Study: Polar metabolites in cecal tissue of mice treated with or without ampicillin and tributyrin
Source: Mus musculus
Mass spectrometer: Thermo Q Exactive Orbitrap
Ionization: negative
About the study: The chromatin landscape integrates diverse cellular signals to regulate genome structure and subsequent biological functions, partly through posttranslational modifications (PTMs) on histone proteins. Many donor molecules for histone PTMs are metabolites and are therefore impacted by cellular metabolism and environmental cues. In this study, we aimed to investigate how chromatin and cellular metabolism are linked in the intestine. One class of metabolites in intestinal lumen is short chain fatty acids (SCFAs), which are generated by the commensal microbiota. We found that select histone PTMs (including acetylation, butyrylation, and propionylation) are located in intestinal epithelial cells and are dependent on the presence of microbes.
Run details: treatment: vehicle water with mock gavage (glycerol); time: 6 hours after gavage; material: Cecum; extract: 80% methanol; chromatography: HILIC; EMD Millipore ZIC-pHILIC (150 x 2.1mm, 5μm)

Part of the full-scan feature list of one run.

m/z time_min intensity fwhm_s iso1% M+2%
59.014 16.30 2.6e5 21 - -
115.044 16.30 1.9e5 23 - -
60.009 16.30 1.2e5 23 - -
204.051 16.30 1.0e5 15 - -
167.997 16.30 8.0e4 12 - -
68.051 16.30 6.9e4 23 - -
194.025 16.30 4.9e4 19 - -
488.060 16.31 9.3e4 12 13 -
510.042 16.31 4.6e4 14 - -
281.031 16.36 1.8e5 18 - -
111.009 16.36 1.7e5 16 - -
239.034 16.36 9.1e4 14 - -
444.032 16.37 5.5e4 14 - -
467.092 16.37 4.9e4 14 17 9
207.999 16.40 1.8e5 19 - -
121.030 16.40 1.2e5 114 - -
113.025 16.40 1.1e5 27 - -
150.995 16.40 1.0e5 14 - -
107.036 16.40 7.7e4 10 - -
60.977 16.40 4.2e4 31 - -
103.040 16.43 1.4e5 152 - -
177.040 16.43 7.6e4 21 - -
185.007 16.43 6.6e4 33 - -
175.025 16.43 5.0e4 37 - -
223.973 16.43 5.0e4 21 - -
159.979 16.43 3.4e4 52 - -
60.009 16.46 1.2e5 12 - -
303.013 16.46 6.5e4 21 - -
234.062 16.46 6.2e4 16 - -
195.051 16.46 4.7e4 27 - -
160.976 16.46 4.5e4 21 - -
116.035 16.50 9.1e4 598 - -
84.991 16.50 8.6e4 60 - -
178.978 16.50 6.3e4 83 - -
253.050 16.50 5.3e4 18 - -
233.078 16.50 4.5e4 14 - -
246.026 16.50 4.1e4 23 - -
150.983 16.50 3.8e4 72 - -
313.035 16.50 3.8e4 46 - -
333.059 16.53 3.1e5 16 13 -
